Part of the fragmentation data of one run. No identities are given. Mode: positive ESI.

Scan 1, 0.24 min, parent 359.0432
strong, >30%: [132.0034	199.9905	204.0234	269.0485	301.0376	359.0432]
medium, 5-30%: [126.9746	134.0193	146.0188	160.0343	175.0455	189.0615	226.0074	243.0319	255.0331	257.0490	270.0505	287.0606	315.0534]
weak, <5%: [138.0529	271.0626	283.0275]

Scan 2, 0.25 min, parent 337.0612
strong, >30%: [132.0032	146.0186	203.0766	204.0242	279.0569	337.0620]
medium, 5-30%: [138.0527	160.0344	175.0457	178.0093	189.0610	217.0561	221.0506	221.0882	233.0511	235.0666	247.0641	261.0450	280.0584]
weak, <5%: [103.9851	164.0295	182.0436]

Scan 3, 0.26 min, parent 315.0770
strong, >30%: [315.0770]
medium, 5-30%: [182.0406	257.0721]
weak, <5%: [124.0360	132.0648	137.1023	138.0517	154.0095	156.0257	160.0600	166.0699	183.0445	211.0660	225.0810	239.0619	253.0770	256.0645	258.0753	271.0883]

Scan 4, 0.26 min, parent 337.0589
strong, >30%: [132.0025	146.0176	203.0744	204.0225	279.0542	337.0588]
medium, 5-30%: [103.9843	138.0507	160.0331	164.0280	175.0443	178.0073	182.0406	189.0599	203.0386	217.0535	221.0492	221.0834	233.0494	235.0652	247.0638	261.0424]

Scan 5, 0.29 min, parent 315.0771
strong, >30%: [315.0769]
medium, 5-30%: [182.0404	257.0720]
weak, <5%: [110.0205	124.0363	132.0636	136.0360	137.1044	138.0513	154.0094	156.0251	160.0571	166.0699	183.0447	211.0653	213.0451	231.0559	239.0617	256.0650	258.0758	271.0886	289.0589]

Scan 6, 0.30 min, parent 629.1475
strong, >30%: [337.0585]
medium, 5-30%: [160.0592	293.0968	315.0763	338.0601]
weak, <5%: [204.0227	279.0509	316.0860	339.0660]

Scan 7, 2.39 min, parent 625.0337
strong, >30%: [622.0286]
medium, 5-30%: [540.0062	623.0316]
weak, <5%: [393.9726	455.9865	475.9952	477.9903	558.0165]

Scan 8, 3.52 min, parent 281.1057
strong, >30%: [180.0216	182.0200]
medium, 5-30%: [117.0584	143.0735	152.0280	176.0255	222.0299]
weak, <5%: [179.0440	204.0246	223.0342	224.0288]

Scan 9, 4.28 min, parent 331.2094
strong, >30%: [331.2086]
medium, 5-30%: [255.1133	329.1886]
weak, <5%: [243.1582]

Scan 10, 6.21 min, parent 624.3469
strong, >30%: [622.0289]
medium, 5-30%: [540.0064]
weak, <5%: [255.2106	393.9704	413.9766	415.9749	455.9877	475.9935	477.9890	558.0166]

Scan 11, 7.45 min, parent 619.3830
strong, >30%: [477.9889	540.0073	558.0172]
medium, 5-30%: [125.9909	289.9427	331.9552	351.9589	353.9560	373.9666	393.9688	413.9767	415.9714	455.9887	457.9821	475.9924	541.0035]
weak, <5%: [269.9371	291.9406	309.9475	391.9742	395.9679	478.9785]

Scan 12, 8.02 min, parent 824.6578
strong, >30%: [184.0737]
medium, 5-30%: [185.0762	638.5818	639.5917	762.5833	763.5765	821.6603	822.6451]
weak, <5%: [777.5981]

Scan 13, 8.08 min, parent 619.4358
strong, >30%: [477.9889	540.0070	558.0184]
medium, 5-30%: [331.9545	351.9594	353.9561	393.9708	413.9773	415.9744	455.9892	475.9943	541.0075	619.4413]
weak, <5%: [287.9490	289.9449	311.9460	329.9583	333.9525	395.9684	411.9846	457.9836	478.9888]

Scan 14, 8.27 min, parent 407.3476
strong, >30%: [184.0741	264.2691]
medium, 5-30%: [86.0959	124.9986	185.0794	265.2723]

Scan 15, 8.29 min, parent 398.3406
strong, >30%: [311.2955]
medium, 5-30%: [184.0730	262.2567	264.2671	312.2977]
weak, <5%: [115.9581	125.0006	265.2632]

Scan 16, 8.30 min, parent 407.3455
strong, >30%: [184.0735	264.2686]
medium, 5-30%: [125.0000	265.2758]
weak, <5%: [185.0779	266.2769]

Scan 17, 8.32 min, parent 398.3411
strong, >30%: [184.0731	311.2949]
medium, 5-30%: [124.9996	262.2504	264.2680	312.2982]
weak, <5%: [263.2588	265.2718]

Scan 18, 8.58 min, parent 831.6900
strong, >30%: [184.0736	652.5994	776.5902]
medium, 5-30%: [146.9822	653.6041	777.5964	829.0323]
weak, <5%: [86.0950	137.0587	185.0764	186.0782	612.6055	650.5859	653.5447	654.6083	776.7042	778.5923	831.7007]

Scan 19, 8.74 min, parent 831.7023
strong, >30%: [184.0739	652.5961	776.5912]
medium, 5-30%: [86.0978	146.9811	185.0745	653.6028	777.5959]
weak, <5%: [630.6170	631.6022	650.5786	654.6116	774.5718	829.0335	829.6815	831.6915]

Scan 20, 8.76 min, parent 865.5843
strong, >30%: [605.5508	606.5544]
medium, 5-30%: [184.0725	265.2505	267.2708	341.3041	607.5551	626.5906	750.5743	809.6594	810.6738]
weak, <5%: [80.9513	140.0657	146.9825	149.1348	151.1496	604.5663	605.4874	627.5865	751.5698	835.6844	836.6571]

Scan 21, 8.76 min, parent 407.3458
strong, >30%: [184.0733	264.2691]
medium, 5-30%: [125.0008	185.0800	265.2720]
weak, <5%: [86.0993	137.0985]

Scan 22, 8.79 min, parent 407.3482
strong, >30%: [184.0729	264.2691]
medium, 5-30%: [86.0975	124.9992	185.0773	265.2738]
weak, <5%: [249.1070]

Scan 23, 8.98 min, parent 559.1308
strong, >30%: [559.1313]
medium, 5-30%: [357.0669]
weak, <5%: [181.0840	197.0764	224.0643	225.0607	226.0395	227.0467	264.2699	281.0520	282.0507	287.0090	299.0619	356.0742]

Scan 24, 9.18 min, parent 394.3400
strong, >30%: [184.0735	264.2681]
medium, 5-30%: [124.9986	185.0766	236.2426	265.2722]
weak, <5%: [83.0699	86.1001	184.8879	340.3554]

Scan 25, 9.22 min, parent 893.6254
strong, >30%: [776.5953	777.5988	835.6656	836.6673]
medium, 5-30%: [86.0957	146.9826	184.0725	283.0229	631.5692	632.5625	652.5983	653.5990	654.6002	750.5715	751.5856	778.6047	809.6562	837.6719	893.6121]
weak, <5%: [891.4498]

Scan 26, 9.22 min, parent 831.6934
strong, >30%: [184.0729	652.6000	776.5942]
medium, 5-30%: [86.0971	146.9825	185.0796	653.6069	777.5981	829.0330]
weak, <5%: [124.9984	513.8384	631.3801	649.5423	653.5300	747.0197	774.5769	778.6000]

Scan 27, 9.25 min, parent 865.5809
strong, >30%: [605.5497	606.5546]
medium, 5-30%: [146.9792	184.0752	341.3080	607.5525	626.5821	750.5790	751.5775	809.6489	810.6550]
weak, <5%: [86.1048	95.0888	97.1000	135.1188	251.1279	265.2520	267.2654	608.5587	627.5889	810.5922	835.6663]

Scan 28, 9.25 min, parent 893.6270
strong, >30%: [652.5984	776.5916	835.6658	836.6711]
medium, 5-30%: [146.9827	184.0740	631.5715	653.6066	777.5931	778.6100	809.6501	837.6668	838.6874	893.6157]
weak, <5%: [607.3599	833.6651]

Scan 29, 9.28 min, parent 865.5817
strong, >30%: [605.5493	606.5554]
medium, 5-30%: [184.0735	607.5558	626.5846	750.5797	751.5836	809.6508	810.6545]
weak, <5%: [71.0871	83.0859	121.1018	146.9822	265.2557	341.3071	603.5400	608.5679	627.5963	803.5540	810.5967	835.6715	862.5521]

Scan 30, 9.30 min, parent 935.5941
strong, >30%: [305.9809	935.5902]
medium, 5-30%: [104.1104	146.9800	184.0730	206.0565	303.9813	306.9845	307.9833	776.6019	795.6309	809.6489	821.6509	822.6548	835.6617]
weak, <5%: [289.9815	933.5923]

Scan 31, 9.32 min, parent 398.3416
strong, >30%: [184.0730	264.2686]
medium, 5-30%: [82.0648	125.0001	185.0778	262.2495	265.2753	311.2932]
weak, <5%: [193.0829	266.2695	283.2610]

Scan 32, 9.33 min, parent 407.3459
strong, >30%: [184.0735	264.2685]
medium, 5-30%: [124.9992	185.0778	265.2738]
weak, <5%: [82.0663	86.0967	95.0858]

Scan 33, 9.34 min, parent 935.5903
strong, >30%: [305.9791	935.5901]
medium, 5-30%: [206.0576	306.9837	307.9811	626.5894	750.5629	809.6501	810.6545	835.6622]
weak, <5%: [184.0764	303.9846	736.5615	794.6074	811.6503	833.6541	931.5434]

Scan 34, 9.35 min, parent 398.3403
strong, >30%: [184.0740	264.2679]
medium, 5-30%: [86.0962	124.9994	181.0806	185.0782	250.2548	262.2497	265.2731	311.2963]
weak, <5%: [175.0129	237.1079]

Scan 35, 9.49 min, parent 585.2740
strong, >30%: [299.1402]
medium, 5-30%: [123.0416	137.0584	184.0727	195.0957	197.0769	209.1098	211.0980	237.1068	279.1376	283.2650	300.1458	311.2920]
weak, <5%: [253.1045	264.2640	302.1615	431.3069	583.2635	585.2788]

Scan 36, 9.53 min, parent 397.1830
strong, >30%: [184.0740	264.2691]
medium, 5-30%: [86.0965	125.0002	185.0735	265.2718]
weak, <5%: [79.0545	96.0804	123.0414	135.0790	177.0861	181.0814	183.0635	193.0860	197.0780	209.0796	236.2440	237.1073	266.2720	311.2914	395.2077	397.1829]

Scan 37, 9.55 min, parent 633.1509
strong, >30%: [633.1497]
medium, 5-30%: [356.0682	357.0672]
weak, <5%: [223.0634	224.0630	225.0611	227.0404	251.0914	281.0536	283.0498	285.0110	287.0124	299.0612	300.0629	301.0591	355.0660	358.0705	361.0374	373.0981	431.0883	631.4520	631.4863]

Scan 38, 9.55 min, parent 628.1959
strong, >30%: [223.0634	285.0104	299.0620	355.0693]
medium, 5-30%: [149.0436	167.0551	207.0322	224.0644	225.0440	266.9981	281.0516	286.0085	287.0093	297.0829	300.0608	341.0179	356.0706	357.0683	359.0275	360.0290	371.1017	429.0912]

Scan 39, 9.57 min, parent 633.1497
strong, >30%: [633.1487]
medium, 5-30%: [225.0571	268.9969	287.0105	355.0656	356.0724	357.0695]
weak, <5%: [223.0640	301.0700	358.0730	372.1072	373.0851	631.4484	631.5023]

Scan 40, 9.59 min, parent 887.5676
strong, >30%: [283.0193	283.9991]
medium, 5-30%: [184.0741	265.9873	266.9947	285.0013	586.5906	604.6035	605.5486	606.5571	652.5988	776.6022	835.6614	887.5607]
weak, <5%: [86.0974	104.1043	265.0002	282.0061	605.6049	627.5283	628.5312]

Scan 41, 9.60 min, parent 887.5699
strong, >30%: [283.0189	283.9989]
medium, 5-30%: [184.0728	265.9866	266.9964	285.0018	286.0029	586.5908	604.6060	605.3517	605.5514	606.5530	627.5277	835.6551	887.5595]
weak, <5%: [95.0857	123.0433	181.0778	185.0747	267.9982	776.5925	852.5768]

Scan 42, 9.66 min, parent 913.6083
strong, >30%: [283.9980	305.9805	910.5684]
medium, 5-30%: [104.1066	184.0725	265.9889	266.9949	268.0062	282.0016	283.0198	285.0009	286.9928	306.9821	307.9882	310.0140	612.6099	613.6150	630.6167	631.3817	631.6253	639.3570	911.5698]

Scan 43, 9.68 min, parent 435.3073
strong, >30%: [184.0730	264.2684]
medium, 5-30%: [86.0963	124.9981	149.1343	167.0379	179.0011	181.0538	183.0300	185.0778	209.0779	249.1106	256.0227	265.2731	375.2186	433.2516]

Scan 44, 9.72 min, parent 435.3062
strong, >30%: [184.0726	264.2691]
medium, 5-30%: [86.0964	169.0315	181.0500	182.0086	207.0664	209.0772	265.2737]
weak, <5%: [104.1092	221.0850	256.0263]

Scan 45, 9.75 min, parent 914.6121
strong, >30%: [283.9995	305.9818]
medium, 5-30%: [184.0750	265.9877	266.9958	267.1192	268.0086	282.0037	283.0195	285.0023	286.0010	306.9782	307.9860	612.6114	613.6094	630.6185	631.3729	631.6111	640.3605	657.3670	910.5948	911.5690]

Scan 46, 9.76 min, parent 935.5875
strong, >30%: [305.9809	935.5896]
medium, 5-30%: [104.1081	303.9834	306.9810	307.9844]
weak, <5%: [146.9804	184.0647	206.0561	233.0703	288.9732	289.9844	297.9477	652.6017	750.5723	758.5771	809.6416	835.6840	836.6829	933.5625]

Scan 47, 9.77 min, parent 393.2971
strong, >30%: [184.0733	264.2681]
medium, 5-30%: [86.0971	125.0009	149.0234	185.0770	236.2364	265.2705]
weak, <5%: [82.0647	104.1053	150.0252	184.8866	250.2535	340.3583]

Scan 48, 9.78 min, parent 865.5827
strong, >30%: [605.5506	606.5563]
medium, 5-30%: [146.9812	184.0735	607.5557	626.5867	750.5781	751.5833	809.6524	810.6520]
weak, <5%: [86.0961	123.0429	177.1654	185.0767	265.2543	267.2714	323.1764	339.2868	495.3088	603.5296	803.5674]

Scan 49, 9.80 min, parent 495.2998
strong, >30%: [495.2975]
medium, 5-30%: [123.0455	123.0799	267.0857	493.3196]
weak, <5%: [151.1452	251.1243]

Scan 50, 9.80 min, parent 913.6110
strong, >30%: [283.9991	305.9809	630.6150]
medium, 5-30%: [104.1072	184.0738	265.9884	266.9968	282.0014	283.0198	284.9999	306.9842	307.9825	310.0164	612.6148	631.3658	631.6275	657.3660	877.5978	878.5930	909.5751	910.5735	911.5803]

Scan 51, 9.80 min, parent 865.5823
strong, >30%: [605.5530	606.5532]
medium, 5-30%: [184.0735	265.2523	607.5542	626.5916	750.5878	751.5850	809.6533	810.6525]
weak, <5%: [95.0844	146.9792	155.0111	267.2663	603.5493	604.5366	627.6010	776.5974]

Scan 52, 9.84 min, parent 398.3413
strong, >30%: [184.0739	264.2687]
medium, 5-30%: [86.0972	124.9991	179.0661	185.0745	262.2554	265.2731	311.2912]
weak, <5%: [123.0407	197.0808	379.3217]

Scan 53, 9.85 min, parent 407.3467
strong, >30%: [184.0734	264.2685]
medium, 5-30%: [86.0965	124.9994	185.0767	265.2712]

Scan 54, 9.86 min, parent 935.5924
strong, >30%: [305.9811	935.5895]
medium, 5-30%: [104.1085	184.0722	206.0560	303.9850	306.9818]
weak, <5%: [246.9061	289.9956	307.9859	650.5923	810.6508	835.6624]

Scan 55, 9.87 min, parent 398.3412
strong, >30%: [184.0733	264.2691]
medium, 5-30%: [86.0984	125.0002	185.0759	262.2504	265.2732]
weak, <5%: [139.0771	209.0792	235.1348	283.2666	311.2980]

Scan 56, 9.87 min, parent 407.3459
strong, >30%: [184.0736	264.2688]
medium, 5-30%: [124.9997	185.0751	265.2715]
weak, <5%: [86.0974]

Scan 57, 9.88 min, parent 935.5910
strong, >30%: [305.9810	935.5897]
medium, 5-30%: [104.1070	206.0543	289.9853	306.9821]
weak, <5%: [146.9808	246.9092	288.9771	303.9783	307.9854	758.5869	809.6487	810.6445	817.6664	873.6589	933.6072]

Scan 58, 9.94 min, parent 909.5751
strong, >30%: [305.9810	909.5739]
medium, 5-30%: [184.0723	266.9943	283.9991	286.9911	303.9886	306.9829	612.6092	630.6208]
weak, <5%: [86.0985	104.1079	265.9899	283.0197	285.0045	289.9869	307.9833	390.3842	631.3723	837.6736	877.6008	907.5530]

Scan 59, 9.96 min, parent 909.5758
strong, >30%: [283.9981	305.9798	909.5739]
medium, 5-30%: [184.0740	265.9900	266.9941	268.0032	282.0075	283.0157	286.9965	303.9812	306.9808	612.6053]
weak, <5%: [104.1077	197.0760	206.0542	264.2668	285.0031	288.9777	732.5637	895.6070	907.5833]

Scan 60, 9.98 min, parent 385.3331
strong, >30%: [184.0734	264.2696]
medium, 5-30%: [86.0978	123.0415	124.9990	185.0802	255.1208	265.2707]
weak, <5%: [86.0629	195.0990	236.2382]

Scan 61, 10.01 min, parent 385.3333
strong, >30%: [184.0739	264.2685]
medium, 5-30%: [80.9496	86.0966	97.1022	123.0432	125.0010	177.0940	183.0622	184.8889	197.0789	209.0761	236.2384	250.2557	255.1244	265.2737	383.3091]

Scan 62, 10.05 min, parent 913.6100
strong, >30%: [265.9902	283.9987	305.9806	612.6090]
medium, 5-30%: [184.0746	206.0554	266.9957	267.9983	282.0023	283.0203	284.9963	306.9841	307.9799	309.0005	310.0092	483.2102	630.6164	631.3694	631.6136	909.5800	910.5738	911.5837]

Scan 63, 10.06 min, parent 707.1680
strong, >30%: [707.1705]
medium, 5-30%: [184.0741	223.0629	285.0109	299.0611	355.0681	356.0719	357.0684	358.0725	359.0304	361.0266]
weak, <5%: [73.0484	224.0650	225.0448	268.9931	281.0518	287.0098	301.0582	360.0323	371.1024	373.1006	431.0917]

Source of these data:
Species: Homo sapiens
Acquired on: maXis
Preparation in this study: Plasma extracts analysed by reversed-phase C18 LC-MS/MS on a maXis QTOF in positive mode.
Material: blood plasma
Method: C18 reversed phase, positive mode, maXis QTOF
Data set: ONR - Human-Plasma - QTOF
Tags: human, plasma
